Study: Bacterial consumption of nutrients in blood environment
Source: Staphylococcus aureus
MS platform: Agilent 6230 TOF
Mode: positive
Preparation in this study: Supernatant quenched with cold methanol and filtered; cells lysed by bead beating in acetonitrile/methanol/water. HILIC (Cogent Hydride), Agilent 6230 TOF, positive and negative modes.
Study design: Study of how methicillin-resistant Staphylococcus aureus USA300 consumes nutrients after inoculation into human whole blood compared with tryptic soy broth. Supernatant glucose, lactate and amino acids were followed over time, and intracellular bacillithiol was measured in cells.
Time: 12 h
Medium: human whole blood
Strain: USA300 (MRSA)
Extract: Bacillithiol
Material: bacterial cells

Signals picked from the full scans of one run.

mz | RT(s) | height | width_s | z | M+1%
180.972 | 505 | 9.5e3 | 111 | - | -
401.130 | 506 | 1.7e4 | 251 | - | -
710.657 | 506 | 9.6e3 | 75 | - | -
862.602 | 506 | 9.5e3 | 86 | - | -
780.641 | 506 | 7.9e3 | 89 | - | -
554.379 | 507 | 1.5e4 | 31 | - | -
447.147 | 507 | 1.3e4 | 87 | 1 | 27
445.301 | 507 | 1.1e4 | 243 | - | -
533.351 | 507 | 8.1e3 | 152 | - | -
208.890 | 508 | 3.2e4 | 89 | - | -
458.777 | 508 | 2.4e4 | 86 | - | -
542.737 | 508 | 1.8e4 | 81 | - | -
376.815 | 508 | 1.3e4 | 89 | - | -
148.126 | 508 | 1.1e4 | 52 | - | -
405.117 | 509 | 1.1e4 | 39 | - | -
123.931 | 509 | 8.7e3 | 97 | - | -
694.683 | 510 | 1.4e4 | 95 | - | -
262.185 | 512 | 2.2e4 | 372 | - | -
435.207 | 512 | 1.0e4 | 360 | - | -
430.255 | 512 | 8.5e3 | 28 | - | -
231.166 | 512 | 8.3e3 | 24 | - | -
555.374 | 512 | 8.0e3 | 33 | - | -
553.374 | 513 | 4.0e4 | 30 | - | -
163.116 | 514 | 2.2e4 | 12 | - | -
401.275 | 514 | 1.2e4 | 229 | - | -
544.735 | 514 | 1.1e4 | 81 | - | -
503.341 | 515 | 1.9e4 | 252 | - | -
460.776 | 515 | 1.1e4 | 83 | - | -
864.602 | 515 | 8.2e3 | 87 | - | -
163.088 | 516 | 2.8e4 | 9 | - | -
459.316 | 516 | 2.8e4 | 246 | - | -
238.092 | 516 | 1.6e4 | 16 | - | -
170.063 | 516 | 9.9e3 | 17 | - | -
254.168 | 517 | 4.8e4 | 27 | 1 | 19
172.138 | 517 | 3.3e4 | 38 | 1 | 18
547.367 | 517 | 1.5e4 | 256 | - | -
226.091 | 519 | 3.6e4 | 19 | 1 | 13
189.135 | 519 | 1.2e4 | 30 | - | -
460.317 | 519 | 8.6e3 | 251 | - | -
299.145 | 523 | 8.1e3 | 15 | - | -
176.016 | 524 | 2.7e4 | 13 | - | -
163.092 | 525 | 2.7e4 | 8 | - | -
248.246 | 528 | 1.4e4 | 17 | - | -
165.001 | 529 | 2.5e4 | 14 | - | -
240.013 | 529 | 2.4e4 | 13 | - | -
277.223 | 529 | 1.4e4 | 14 | - | -
224.040 | 529 | 1.3e4 | 17 | - | -
198.112 | 529 | 1.3e4 | 8 | - | -
342.872 | 529 | 9.0e3 | 17 | - | -
278.223 | 529 | 9.0e3 | 17 | - | -
181.101 | 530 | 1.7e4 | 11 | - | -
263.201 | 530 | 1.6e4 | 16 | 1 | 24
277.218 | 530 | 1.4e4 | 16 | - | -
58.069 | 530 | 8.7e3 | 19 | - | -
147.985 | 531 | 4.8e4 | 14 | - | -
346.244 | 531 | 2.3e4 | 16 | - | -
112.058 | 531 | 2.3e4 | 14 | - | -
294.218 | 531 | 2.2e4 | 14 | - | -
186.230 | 531 | 2.0e4 | 14 | - | -
181.105 | 531 | 1.9e4 | 16 | - | -
263.206 | 531 | 1.4e4 | 11 | - | -
323.976 | 531 | 1.2e4 | 14 | - | -
357.091 | 531 | 9.5e3 | 11 | - | -
180.975 | 531 | 8.1e3 | 17 | - | -
358.242 | 532 | 3.8e4 | 14 | 1 | 24
240.010 | 532 | 2.5e4 | 15 | - | -
346.240 | 532 | 2.4e4 | 17 | 1 | 24
112.055 | 532 | 2.3e4 | 19 | - | -
224.036 | 532 | 1.0e4 | 14 | - | -
323.972 | 532 | 1.0e4 | 15 | - | -
292.857 | 534 | 2.4e4 | 14 | - | -
146.076 | 534 | 1.5e4 | 14 | - | -
90.097 | 534 | 8.5e3 | 14 | - | -
269.115 | 535 | 1.0e4 | 14 | - | -
176.146 | 535 | 9.9e3 | 25 | - | -
102.095 | 537 | 2.4e4 | 17 | - | -
84.086 | 537 | 1.6e4 | 14 | - | -
77.084 | 537 | 1.2e4 | 14 | - | -
144.989 | 537 | 1.1e4 | 17 | - | -
258.910 | 537 | 1.1e4 | 17 | - | -
65.024 | 537 | 1.1e4 | 14 | - | -
267.118 | 538 | 4.9e4 | 51 | 1 | 14
203.146 | 539 | 1.9e4 | 28 | - | -
277.114 | 541 | 1.4e4 | 126 | - | -
591.393 | 541 | 1.1e4 | 261 | - | -
123.068 | 544 | 3.5e4 | 35 | - | -
429.295 | 544 | 9.3e3 | 27 | - | -
358.834 | 545 | 2.7e4 | 52 | - | -
534.285 | 545 | 2.4e4 | 29 | 2 | 37
503.335 | 545 | 1.8e4 | 52 | 1 | 40
277.105 | 545 | 1.5e4 | 52 | - | -
281.112 | 545 | 1.0e4 | 25 | - | -
363.073 | 545 | 9.5e3 | 22 | - | -
567.283 | 545 | 8.7e3 | 8 | 2 | 55
158.150 | 545 | 8.3e3 | 27 | - | -
489.322 | 547 | 9.4e3 | 255 | 1 | 38
141.110 | 548 | 4.9e4 | 38 | - | -
292.845 | 548 | 2.2e4 | 38 | - | -
233.078 | 548 | 1.7e4 | 46 | - | -
163.948 | 548 | 1.4e4 | 52 | - | -
401.267 | 548 | 1.2e4 | 52 | - | -
517.349 | 548 | 7.9e3 | 52 | - | -
353.222 | 550 | 3.3e4 | 52 | - | -
284.029 | 550 | 3.2e4 | 25 | - | -
442.796 | 550 | 2.2e4 | 52 | - | -
192.908 | 550 | 9.5e3 | 52 | - | -
180.964 | 550 | 8.3e3 | 49 | - | -
284.038 | 551 | 3.2e4 | 22 | - | -
233.085 | 551 | 1.8e4 | 151 | - | -
243.167 | 551 | 1.7e4 | 41 | - | -
363.081 | 551 | 9.8e3 | 35 | - | -
141.000 | 551 | 9.3e3 | 25 | - | -
141.034 | 551 | 7.8e3 | 125 | - | -
127.019 | 552 | 1.7e4 | 147 | - | -
416.280 | 552 | 1.5e4 | 33 | - | -
155.122 | 553 | 1.0e4 | 19 | - | -
203.154 | 555 | 1.2e4 | 12 | - | -
430.255 | 555 | 8.5e3 | 60 | - | -
274.872 | 556 | 4.9e4 | 52 | - | -
459.309 | 556 | 2.5e4 | 52 | - | -
170.055 | 556 | 2.0e4 | 14 | - | -
164.114 | 556 | 1.8e4 | 22 | - | -
276.871 | 556 | 1.2e4 | 52 | - | -
203.144 | 556 | 1.2e4 | 14 | - | -
140.991 | 556 | 9.4e3 | 25 | - | -
444.795 | 556 | 8.6e3 | 52 | - | -
170.064 | 557 | 1.9e4 | 14 | - | -
415.043 | 558 | 3.0e4 | 52 | - | -
397.254 | 558 | 2.2e4 | 14 | 1 | 25
202.140 | 558 | 1.9e4 | 27 | - | -
473.325 | 558 | 1.0e4 | 52 | - | -
100.002 | 558 | 8.8e3 | 52 | - | -
354.226 | 558 | 8.7e3 | 52 | - | -
357.240 | 558 | 8.4e3 | 27 | - | -
131.121 | 559 | 3.0e4 | 103 | - | -
397.260 | 559 | 2.1e4 | 8 | 1 | 25
202.149 | 559 | 1.9e4 | 20 | - | -
196.081 | 560 | 1.5e4 | 13 | - | -
321.142 | 560 | 9.1e3 | 197 | - | -
533.783 | 561 | 3.2e4 | 27 | 1 | 35
131.113 | 561 | 3.0e4 | 52 | - | -
575.268 | 561 | 1.4e4 | 31 | 2 | 62
196.072 | 561 | 1.3e4 | 11 | - | -
472.323 | 561 | 9.9e3 | 17 | 2 | 49
360.833 | 561 | 8.8e3 | 52 | - | -
525.302 | 562 | 1.8e4 | 16 | 2 | 54
567.291 | 562 | 1.1e4 | 31 | 1 | 46
473.333 | 562 | 9.5e3 | 219 | - | -
311.135 | 562 | 8.0e3 | 54 | - | -
483.320 | 563 | 3.5e4 | 15 | 2 | 54
472.331 | 563 | 9.6e3 | 16 | 2 | 54
394.253 | 563 | 8.0e3 | 122 | - | -
483.313 | 564 | 3.3e4 | 19 | 2 | 56
198.087 | 564 | 2.3e4 | 27 | - | -
417.041 | 564 | 2.1e4 | 52 | - | -
525.295 | 564 | 1.8e4 | 15 | 2 | 54
69.041 | 564 | 1.4e4 | 52 | - | -
445.293 | 564 | 1.0e4 | 52 | - | -
525.797 | 564 | 9.2e3 | 27 | - | -
946.625 | 564 | 8.3e3 | 6 | - | -
927.659 | 564 | 7.9e3 | 15 | 1 | 59
415.050 | 565 | 3.1e4 | 172 | - | -
471.113 | 565 | 2.8e4 | 171 | - | -
198.097 | 566 | 2.4e4 | 27 | - | -
417.048 | 566 | 1.9e4 | 129 | - | -
405.118 | 566 | 1.0e4 | 71 | - | -
235.119 | 567 | 2.9e4 | 46 | - | -
471.105 | 567 | 2.8e4 | 52 | - | -
473.104 | 567 | 1.8e4 | 49 | - | -
510.783 | 567 | 1.3e4 | 52 | - | -
255.163 | 567 | 1.2e4 | 52 | - | -
358.979 | 567 | 9.5e3 | 52 | - | -
497.257 | 567 | 8.4e3 | 52 | - | -
473.110 | 568 | 1.8e4 | 174 | - | -
422.310 | 568 | 1.4e4 | 116 | - | -
189.050 | 569 | 4.0e4 | 52 | - | -
127.011 | 569 | 1.6e4 | 52 | - | -
526.759 | 569 | 1.5e4 | 27 | - | -
405.109 | 569 | 1.1e4 | 52 | - | -
112.995 | 569 | 1.1e4 | 52 | - | -
269.100 | 569 | 9.4e3 | 30 | - | -
358.988 | 570 | 1.0e4 | 115 | - | -
189.059 | 571 | 4.0e4 | 61 | - | -
399.308 | 571 | 1.1e4 | 19 | - | -
429.306 | 571 | 9.5e3 | 39 | - | -
365.171 | 571 | 9.4e3 | 291 | - | -
82.986 | 572 | 1.6e4 | 52 | - | -
422.303 | 572 | 1.5e4 | 52 | - | -
554.373 | 572 | 1.1e4 | 52 | - | -
321.133 | 572 | 9.6e3 | 52 | - | -
185.072 | 572 | 8.7e3 | 33 | - | -
497.263 | 573 | 8.9e3 | 98 | 1 | 43
178.130 | 574 | 2.7e4 | 115 | - | -
194.116 | 575 | 2.0e4 | 52 | - | -
516.244 | 575 | 1.7e4 | 52 | 1 | 53
87.049 | 575 | 1.4e4 | 52 | - | -
447.140 | 575 | 1.3e4 | 52 | - | -
448.255 | 575 | 8.4e3 | 52 | - | -
123.017 | 576 | 3.0e4 | 61 | - | -
368.240 | 577 | 2.6e4 | 52 | 1 | 18
484.255 | 577 | 2.4e4 | 25 | - | -
401.123 | 577 | 1.6e4 | 52 | 1 | 27
90.087 | 577 | 1.0e4 | 52 | - | -
429.297 | 577 | 8.1e3 | 16 | - | -
155.131 | 578 | 1.1e4 | 44 | - | -
113.003 | 578 | 1.1e4 | 192 | - | -
168.108 | 578 | 9.2e3 | 19 | - | -
185.082 | 579 | 9.5e3 | 25 | - | -
178.122 | 580 | 2.7e4 | 49 | - | -
426.822 | 580 | 1.4e4 | 52 | - | -
365.162 | 580 | 8.6e3 | 17 | - | -
114.888 | 580 | 8.6e3 | 52 | - | -
489.316 | 580 | 8.4e3 | 46 | - | -
460.311 | 580 | 7.9e3 | 49 | - | -
137.078 | 582 | 9.3e3 | 32 | - | -
400.124 | 583 | 3.7e4 | 52 | - | -
164.989 | 583 | 3.5e4 | 52 | - | -
144.978 | 583 | 2.3e4 | 52 | - | -
137.069 | 583 | 1.1e4 | 27 | - | -
108.944 | 583 | 9.3e3 | 52 | - | -
139.039 | 584 | 3.3e4 | 118 | - | -
112.891 | 586 | 2.1e4 | 52 | - | -
146.977 | 586 | 1.1e4 | 52 | - | -
825.219 | 586 | 1.1e4 | 184 | - | -
424.295 | 587 | 7.9e3 | 84 | - | -
150.124 | 588 | 1.7e4 | 52 | - | -
394.352 | 588 | 1.4e4 | 52 | - | -
89.059 | 588 | 1.4e4 | 36 | - | -
399.304 | 588 | 1.3e4 | 11 | - | -
278.210 | 588 | 1.1e4 | 52 | - | -
129.098 | 588 | 1.0e4 | 44 | - | -
438.379 | 588 | 9.1e3 | 52 | - | -
140.034 | 589 | 3.9e4 | 197 | - | -
400.132 | 589 | 3.5e4 | 250 | - | -
430.257 | 589 | 9.3e3 | 67 | - | -
680.479 | 590 | 8.6e3 | 125 | - | -
132.135 | 591 | 4.3e4 | 52 | - | -
294.206 | 591 | 2.4e4 | 52 | - | -
75.040 | 591 | 2.3e4 | 38 | - | -
179.095 | 591 | 1.4e4 | 52 | - | -
262.179 | 591 | 1.3e4 | 52 | - | -
338.341 | 591 | 1.2e4 | 52 | - | -
173.027 | 591 | 1.2e4 | 27 | - | -
78.087 | 591 | 1.1e4 | 46 | - | -
107.104 | 591 | 8.4e3 | 19 | - | -
173.082 | 592 | 8.4e3 | 45 | - | -
251.142 | 592 | 8.2e3 | 21 | - | -
112.899 | 593 | 1.9e4 | 130 | - | -
133.138 | 595 | 1.1e4 | 63 | - | -
100.010 | 595 | 8.7e3 | 156 | - | -
255.174 | 597 | 1.0e4 | 14 | - | -
125.941 | 597 | 9.0e3 | 39 | - | -
114.896 | 598 | 9.3e3 | 129 | - | -
152.122 | 600 | 2.1e4 | 49 | - | -
823.221 | 600 | 1.2e4 | 182 | - | -
767.158 | 600 | 1.1e4 | 180 | - | -
84.915 | 601 | 1.8e4 | 40 | - | -
147.109 | 603 | 1.6e4 | 9 | - | -
769.156 | 603 | 1.0e4 | 179 | - | -
494.817 | 603 | 9.0e3 | 53 | - | -
197.121 | 604 | 1.2e4 | 32 | - | -
264.853 | 604 | 8.4e3 | 61 | - | -
58.068 | 606 | 4.6e4 | 54 | - | -
107.113 | 607 | 1.2e4 | 46 | - | -
133.134 | 608 | 1.4e4 | 35 | - | -
132.007 | 611 | 3.2e4 | 46 | - | -
164.093 | 611 | 1.5e4 | 33 | - | -
61.045 | 611 | 1.0e4 | 22 | - | -
410.856 | 611 | 1.0e4 | 44 | - | -
429.315 | 611 | 9.6e3 | 32 | - | -
326.895 | 611 | 9.5e3 | 36 | - | -
124.084 | 612 | 2.2e4 | 42 | - | -
149.023 | 612 | 1.4e4 | 51 | - | -
484.261 | 614 | 3.5e4 | 216 | - | -
174.944 | 614 | 1.7e4 | 60 | - | -
263.144 | 614 | 1.0e4 | 7 | - | -
280.128 | 614 | 9.0e3 | 15 | - | -
90.980 | 615 | 4.1e4 | 46 | - | -
173.035 | 615 | 1.8e4 | 40 | - | -
190.052 | 615 | 1.7e4 | 45 | - | -
242.932 | 615 | 1.1e4 | 32 | - | -
295.216 | 615 | 8.8e3 | 31 | - | -
663.457 | 615 | 8.0e3 | 183 | - | -
197.125 | 616 | 1.3e4 | 27 | - | -
207.213 | 617 | 4.8e4 | 24 | 1 | 14
197.119 | 617 | 1.2e4 | 32 | - | -
111.049 | 617 | 9.0e3 | 33 | - | -
106.085 | 618 | 3.1e4 | 73 | - | -
147.105 | 618 | 1.7e4 | 22 | - | -
344.260 | 619 | 3.1e4 | 14 | - | -
243.181 | 619 | 1.8e4 | 16 | - | -
336.115 | 619 | 8.2e3 | 8 | - | -
321.203 | 620 | 9.4e3 | 14 | - | -
61.084 | 620 | 8.7e3 | 63 | - | -
749.012 | 621 | 1.0e4 | 17 | - | -
770.994 | 621 | 8.4e3 | 16 | - | -
494.319 | 621 | 8.2e3 | 7 | - | -
733.038 | 622 | 1.3e4 | 19 | 1 | 36
465.058 | 622 | 9.3e3 | 12 | - | -
711.059 | 623 | 2.4e4 | 18 | 1 | 29
689.074 | 624 | 2.8e4 | 20 | 1 | 31
727.030 | 624 | 1.1e4 | 15 | - | -
674.103 | 625 | 1.3e4 | 36 | - | -
146.115 | 631 | 1.9e4 | 20 | - | -
675.099 | 631 | 1.1e4 | 37 | - | -
181.107 | 632 | 8.2e3 | 11 | - | -
717.064 | 632 | 8.1e3 | 20 | - | -
257.107 | 633 | 2.9e4 | 9 | - | -
173.081 | 633 | 1.1e4 | 27 | - | -
298.136 | 633 | 8.4e3 | 11 | - | -
556.143 | 636 | 1.8e4 | 12 | 1 | 27
214.057 | 637 | 5.1e4 | 8 | 2 | 21
278.579 | 637 | 2.5e4 | 15 | - | -
813.685 | 639 | 9.1e3 | 10 | 1 | 58
186.062 | 640 | 2.2e4 | 9 | - | -
141.114 | 641 | 1.8e4 | 10 | - | -
225.103 | 641 | 1.3e4 | 8 | - | -
160.100 | 642 | 1.1e4 | 11 | - | -
311.136 | 644 | 8.1e3 | 28 | - | -
391.086 | 644 | 7.9e3 | 17 | - | -
189.059 | 645 | 3.2e4 | 10 | - | -
194.126 | 645 | 1.9e4 | 21 | - | -
405.116 | 645 | 1.2e4 | 24 | - | -
189.057 | 646 | 3.5e4 | 26 | - | -
309.101 | 646 | 1.3e4 | 5 | - | -
277.121 | 646 | 9.6e3 | 8 | - | -
673.101 | 648 | 4.6e4 | 37 | - | -
657.127 | 648 | 3.1e4 | 16 | 1 | 28
156.052 | 648 | 2.5e4 | 9 | - | -
695.083 | 649 | 2.4e4 | 16 | 1 | 32
137.076 | 649 | 1.9e4 | 19 | - | -
733.037 | 649 | 1.3e4 | 15 | 1 | 32
679.109 | 649 | 1.3e4 | 15 | 1 | 30
265.182 | 649 | 1.1e4 | 8 | - | -
200.073 | 649 | 8.5e3 | 8 | - | -
221.064 | 650 | 9.7e3 | 11 | - | -
755.020 | 650 | 9.3e3 | 15 | 1 | 35
717.063 | 651 | 1.2e4 | 17 | - | -
221.067 | 651 | 8.8e3 | 9 | - | -
83.064 | 653 | 3.5e4 | 24 | - | -
173.082 | 653 | 1.7e4 | 31 | - | -
271.189 | 653 | 1.5e4 | 17 | 1 | 26
262.188 | 653 | 1.4e4 | 24 | - | -
188.208 | 653 | 1.4e4 | 24 | - | -
113.004 | 653 | 7.8e3 | 24 | - | -
143.150 | 655 | 9.8e3 | 26 | - | -
144.988 | 656 | 3.1e4 | 24 | - | -
171.192 | 656 | 3.1e4 | 24 | - | -
140.036 | 656 | 3.0e4 | 24 | - | -
149.024 | 656 | 2.6e4 | 19 | - | -
112.897 | 657 | 1.0e4 | 46 | - | -
127.021 | 659 | 1.3e4 | 11 | - | -
92.075 | 659 | 1.0e4 | 24 | - | -
124.925 | 660 | 1.2e4 | 45 | - | -
156.062 | 660 | 1.2e4 | 4 | - | -
190.053 | 661 | 3.9e4 | 11 | - | -
87.095 | 661 | 2.8e4 | 24 | - | -
164.999 | 661 | 2.8e4 | 22 | - | -
190.917 | 661 | 2.4e4 | 46 | - | -
78.095 | 661 | 2.0e4 | 11 | - | -
108.084 | 661 | 1.9e4 | 24 | - | -
274.883 | 661 | 1.1e4 | 19 | - | -
112.900 | 661 | 9.5e3 | 11 | - | -
162.150 | 661 | 8.1e3 | 13 | - | -
124.080 | 662 | 3.0e4 | 23 | - | -
129.107 | 664 | 2.4e4 | 24 | - | -
107.113 | 664 | 2.0e4 | 11 | - | -
116.074 | 664 | 1.0e4 | 24 | - | -
342.868 | 664 | 8.8e3 | 42 | - | -
253.219 | 665 | 1.6e4 | 9 | - | -
274.880 | 665 | 1.0e4 | 44 | - | -
179.099 | 666 | 2.7e4 | 183 | - | -
258.905 | 666 | 2.2e4 | 42 | - | -
322.203 | 666 | 1.4e4 | 15 | - | -
144.985 | 668 | 3.0e4 | 88 | - | -
61.031 | 669 | 2.2e4 | 7 | - | -
242.931 | 669 | 2.1e4 | 49 | - | -
327.604 | 669 | 1.6e4 | 7 | - | -
61.083 | 670 | 1.1e4 | 28 | - | -
258.116 | 671 | 2.4e4 | 6 | - | -
186.066 | 671 | 7.9e3 | 13 | - | -
326.894 | 672 | 1.3e4 | 44 | - | -
143.154 | 672 | 1.1e4 | 30 | - | -
116.113 | 673 | 3.2e4 | 51 | - | -
201.051 | 673 | 1.2e4 | 22 | - | -
174.942 | 674 | 2.4e4 | 53 | - | -
394.882 | 674 | 1.0e4 | 44 | - | -
144.989 | 675 | 2.8e4 | 11 | - | -
108.085 | 675 | 2.4e4 | 22 | - | -
242.935 | 675 | 2.2e4 | 11 | - | -
114.099 | 675 | 1.1e4 | 11 | - | -
274.884 | 675 | 8.3e3 | 11 | - | -
112.901 | 675 | 8.0e3 | 11 | - | -
133.133 | 676 | 2.8e4 | 7 | - | -
134.124 | 677 | 4.7e4 | 11 | - | -
149.026 | 677 | 3.7e4 | 11 | - | -
140.037 | 677 | 3.5e4 | 22 | - | -
165.001 | 677 | 3.2e4 | 11 | - | -
61.044 | 677 | 2.3e4 | 40 | - | -
123.020 | 677 | 2.2e4 | 11 | - | -
